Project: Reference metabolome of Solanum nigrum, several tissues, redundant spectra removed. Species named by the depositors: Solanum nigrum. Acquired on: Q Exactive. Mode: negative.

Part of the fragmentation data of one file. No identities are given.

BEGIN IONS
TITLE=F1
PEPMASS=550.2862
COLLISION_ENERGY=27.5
61.9883 100
END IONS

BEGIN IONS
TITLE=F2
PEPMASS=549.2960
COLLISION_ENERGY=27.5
78.9590 1
79.9573 3
96.9600 100
END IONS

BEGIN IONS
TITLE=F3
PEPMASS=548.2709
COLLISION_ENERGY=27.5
61.9883 100
80.9651 2
END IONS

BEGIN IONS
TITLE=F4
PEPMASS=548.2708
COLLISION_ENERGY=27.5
61.9882 100
END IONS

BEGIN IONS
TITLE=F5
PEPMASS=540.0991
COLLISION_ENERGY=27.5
59.0137 4
61.9883 21
71.0138 4
73.0293 1
101.0244 1
109.0295 1
115.0036 3
121.0294 2
133.0141 2
165.0191 9
193.0137 1
211.1334 1
227.0336 2
243.0292 2
255.0292 1
269.0459 1
271.0245 33
285.0398 2
299.0194 60
300.0251 8
314.0429 74
315.0504 32
316.0538 2
407.1731 1
477.1034 100
478.1064 9
479.3187 1
END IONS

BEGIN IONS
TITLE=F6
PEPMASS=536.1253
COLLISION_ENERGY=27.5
59.0137 1
61.9883 100
71.0139 1
133.0143 1
135.0452 21
179.0349 32
341.0879 2
473.1297 38
474.1339 2
END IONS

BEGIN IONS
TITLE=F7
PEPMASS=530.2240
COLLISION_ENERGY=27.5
61.9883 100
71.0137 1
END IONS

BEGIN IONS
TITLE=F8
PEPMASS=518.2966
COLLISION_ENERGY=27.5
61.9883 100
78.9590 2
152.9958 5
431.2203 1
END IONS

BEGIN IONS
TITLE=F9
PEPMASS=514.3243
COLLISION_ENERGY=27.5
61.9883 100
END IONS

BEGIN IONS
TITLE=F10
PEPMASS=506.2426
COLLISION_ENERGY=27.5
61.9883 100
96.9597 5
110.9750 4
150.0109 4
END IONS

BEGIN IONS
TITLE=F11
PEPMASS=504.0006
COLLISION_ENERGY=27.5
59.0137 27
60.0171 2
61.9883 100
174.9924 6
175.9958 1
201.0252 4
202.0267 4
203.0225 4
203.9995 7
217.0026 24
218.0060 7
219.0088 2
219.9773 51
220.9970 2
359.0143 2
360.0165 9
361.0132 9
361.9857 26
362.9969 2
END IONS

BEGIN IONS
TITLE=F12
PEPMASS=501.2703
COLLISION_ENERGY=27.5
59.0138 100
71.0137 3
101.0245 1
399.2409 1
END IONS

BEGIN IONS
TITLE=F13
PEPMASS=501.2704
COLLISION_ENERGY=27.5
59.0138 100
61.9883 2
71.0138 3
115.0038 1
119.0501 1
133.0144 1
353.1393 1
END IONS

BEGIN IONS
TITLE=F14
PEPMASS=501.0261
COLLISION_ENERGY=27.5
59.0138 81
132.9818 2
157.0355 3
159.0149 1
174.9922 23
201.0253 36
202.0265 2
217.0027 100
218.0059 2
343.0364 3
359.0144 72
360.0170 4
END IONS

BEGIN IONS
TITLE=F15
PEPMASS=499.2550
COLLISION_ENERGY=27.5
59.0138 100
71.0139 2
397.2229 1
439.2325 2
499.2559 1
END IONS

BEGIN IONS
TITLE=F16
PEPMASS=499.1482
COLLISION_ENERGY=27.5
71.0137 1
78.9590 6
79.9573 3
96.9601 100
499.1478 1
END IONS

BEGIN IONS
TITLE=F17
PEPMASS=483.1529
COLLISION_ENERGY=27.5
59.0137 1
71.0137 2
78.9590 6
79.9573 3
96.9601 100
END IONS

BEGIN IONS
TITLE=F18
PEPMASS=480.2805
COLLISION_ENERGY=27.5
61.9883 100
283.2639 2
END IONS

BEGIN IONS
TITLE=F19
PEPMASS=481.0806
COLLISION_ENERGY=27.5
59.0138 2
61.9883 2
71.0137 2
79.9573 5
93.0345 2
96.9601 100
134.0373 9
135.0455 2
137.0244 3
178.0270 2
191.0557 2
282.0530 1
297.0763 1
307.1184 8
356.0903 1
364.2058 1
365.2072 1
481.0805 31
END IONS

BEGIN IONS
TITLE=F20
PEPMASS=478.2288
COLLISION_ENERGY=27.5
59.0138 7
61.9883 100
71.0138 5
87.0088 1
96.9601 5
101.0245 1
113.0246 1
115.0038 2
119.0498 2
133.0141 2
135.0452 1
418.2528 2
END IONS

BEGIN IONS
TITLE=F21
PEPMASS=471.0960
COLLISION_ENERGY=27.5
79.9573 5
96.9600 100
240.0432 1
298.0842 1
471.0961 47
END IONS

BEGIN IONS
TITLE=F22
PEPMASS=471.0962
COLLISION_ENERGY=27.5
79.9574 5
96.9601 100
240.0428 1
471.0964 45
END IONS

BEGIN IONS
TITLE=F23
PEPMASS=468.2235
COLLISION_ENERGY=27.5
61.9883 100
END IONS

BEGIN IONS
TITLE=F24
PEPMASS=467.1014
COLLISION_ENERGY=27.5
71.0138 1
79.9573 7
87.0085 1
88.9880 2
93.0345 4
96.9600 100
134.0374 2
173.0453 4
178.0268 1
191.0561 2
312.0646 1
327.0867 2
342.1104 2
467.1017 32
END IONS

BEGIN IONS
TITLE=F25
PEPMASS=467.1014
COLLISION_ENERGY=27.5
71.0138 1
79.9573 7
87.0085 1
88.9880 2
93.0345 4
96.9600 100
134.0374 2
173.0453 4
178.0268 1
191.0561 2
312.0646 1
327.0867 2
342.1104 2
467.1017 32
END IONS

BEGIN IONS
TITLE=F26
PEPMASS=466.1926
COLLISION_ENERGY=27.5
59.0138 3
61.9883 100
71.0138 4
89.0247 1
93.0344 2
101.0245 1
115.0036 1
133.0143 2
138.0196 2
173.0452 2
223.1338 2
403.1971 16
404.1978 1
END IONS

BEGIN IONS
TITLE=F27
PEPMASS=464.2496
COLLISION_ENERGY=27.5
59.0138 3
61.9883 100
71.0138 2
END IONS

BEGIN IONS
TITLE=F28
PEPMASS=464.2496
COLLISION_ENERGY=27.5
59.0138 2
61.9883 100
71.0139 1
END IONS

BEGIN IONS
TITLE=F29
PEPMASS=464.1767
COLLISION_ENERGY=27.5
61.9883 100
END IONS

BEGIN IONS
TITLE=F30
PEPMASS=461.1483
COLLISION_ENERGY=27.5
59.0137 2
71.0137 2
79.9573 4
93.0345 4
96.9601 100
115.0036 1
137.0244 9
161.0243 2
253.1809 1
271.1915 2
283.0245 4
323.0761 2
345.2277 9
411.1310 1
461.1500 57
END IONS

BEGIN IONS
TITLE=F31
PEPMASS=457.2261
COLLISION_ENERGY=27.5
99.9258 5
100.9336 4
115.9207 100
116.9207 4
116.9286 6
132.9237 1
172.9546 7
457.2256 6
END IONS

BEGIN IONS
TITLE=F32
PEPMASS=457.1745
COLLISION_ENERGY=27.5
59.0138 5
61.9882 1
71.0137 3
73.0294 1
79.9574 5
80.9651 2
85.0295 1
87.0452 1
95.9523 3
96.9601 68
101.0243 1
113.0244 1
115.0036 1
122.9758 1
133.0143 1
138.9711 1
150.9707 1
164.9858 1
180.9809 1
225.0076 1
241.0026 5
369.1219 48
370.1241 3
457.1734 100
END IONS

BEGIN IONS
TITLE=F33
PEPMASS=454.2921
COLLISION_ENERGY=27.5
59.0138 1
61.9883 100
69.1904 2
END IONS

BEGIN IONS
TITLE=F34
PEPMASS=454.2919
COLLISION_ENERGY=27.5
59.0138 2
61.9883 100
71.0138 1
339.2562 1
END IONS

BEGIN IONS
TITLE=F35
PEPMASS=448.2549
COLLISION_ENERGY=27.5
61.9883 100
78.9591 1
152.9955 1
161.0240 2
END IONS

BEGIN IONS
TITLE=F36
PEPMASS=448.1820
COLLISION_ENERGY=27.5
61.9883 100
END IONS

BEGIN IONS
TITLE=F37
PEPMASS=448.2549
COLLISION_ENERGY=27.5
61.9883 100
78.9589 3
152.9958 6
END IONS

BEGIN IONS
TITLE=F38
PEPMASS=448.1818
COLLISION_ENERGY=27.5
59.0137 3
61.9883 100
71.0138 2
79.9574 1
95.9526 1
96.9601 23
191.0567 1
241.0031 1
END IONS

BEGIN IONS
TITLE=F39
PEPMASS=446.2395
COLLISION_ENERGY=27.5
59.0138 10
61.9883 100
71.0138 1
78.9590 16
96.9697 2
152.9957 24
171.0072 1
END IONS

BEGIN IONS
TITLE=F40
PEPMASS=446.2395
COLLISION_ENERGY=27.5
59.0138 6
61.9883 100
71.0139 1
78.9590 4
96.9603 1
152.9957 8
330.2733 1
END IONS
